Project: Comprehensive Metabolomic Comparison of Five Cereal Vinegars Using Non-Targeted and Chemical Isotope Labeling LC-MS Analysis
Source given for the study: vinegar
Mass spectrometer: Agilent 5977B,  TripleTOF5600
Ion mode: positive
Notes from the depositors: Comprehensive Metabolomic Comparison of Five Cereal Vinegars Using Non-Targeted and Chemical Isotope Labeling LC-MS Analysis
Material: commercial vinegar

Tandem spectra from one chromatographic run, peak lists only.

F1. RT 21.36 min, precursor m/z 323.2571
strong (>30%): 201.155 81.071 107.083 55.021
medium (5-30%): 99.084

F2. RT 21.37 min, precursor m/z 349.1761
strong (>30%): 120.082 349.178 289.169 120.091 207.975 91.056 190.047
medium (5-30%): 237.101

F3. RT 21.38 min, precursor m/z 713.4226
strong (>30%): 263.135
medium (5-30%): 338.211 86.101 310.216
weak (<5%): 338.196

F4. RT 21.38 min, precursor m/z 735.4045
strong (>30%): 735.401 588.349
medium (5-30%): 588.314
weak (<5%): 491.293 445.290

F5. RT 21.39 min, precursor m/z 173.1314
strong (>30%): 90.905
medium (5-30%): 71.061 76.027 55.936 91.061 103.036 84.961 69.047 62.984 56.039 88.017 69.040
weak (<5%): 67.056 72.939

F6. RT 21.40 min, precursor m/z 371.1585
strong (>30%): 266.999 250.968 355.071 73.049
medium (5-30%): 281.053 248.989 265.014 222.935 268.975 178.964 129.056
weak (<5%): 133.014 207.029 192.978 111.045 285.013 205.018 206.998 149.049 147.071 101.062 191.002

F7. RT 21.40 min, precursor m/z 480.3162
strong (>30%): 295.223 277.216 295.239 281.053 313.243
medium (5-30%): 445.286 480.315 163.115 141.121 252.128
weak (<5%): 155.110

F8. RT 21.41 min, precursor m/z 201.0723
strong (>30%): 97.969 56.945 141.960 55.940
medium (5-30%): 100.931 72.938 67.938 86.099
weak (<5%): 100.972 84.962

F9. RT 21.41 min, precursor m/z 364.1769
strong (>30%): 329.143 255.103 287.123
medium (5-30%): 240.080 127.051 279.235 255.089 227.105 203.974 86.102
weak (<5%): 153.064

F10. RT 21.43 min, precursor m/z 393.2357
strong (>30%): 234.151 393.230 86.098
medium (5-30%): 262.143 150.028 150.016 149.019 149.037 69.076 214.919
weak (<5%): 335.182 103.057

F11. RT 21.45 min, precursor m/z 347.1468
strong (>30%): 276.203 347.151 329.144 233.120
medium (5-30%): 55.060 255.111 105.071

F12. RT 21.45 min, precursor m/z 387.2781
strong (>30%): 351.163 333.158
medium (5-30%): 349.145 257.046 253.050 369.186 369.166 120.977 331.140 295.234 241.084 239.039 369.148 367.150
weak (<5%): 239.073 227.035 175.022 72.939 55.938 341.068 151.016 273.183
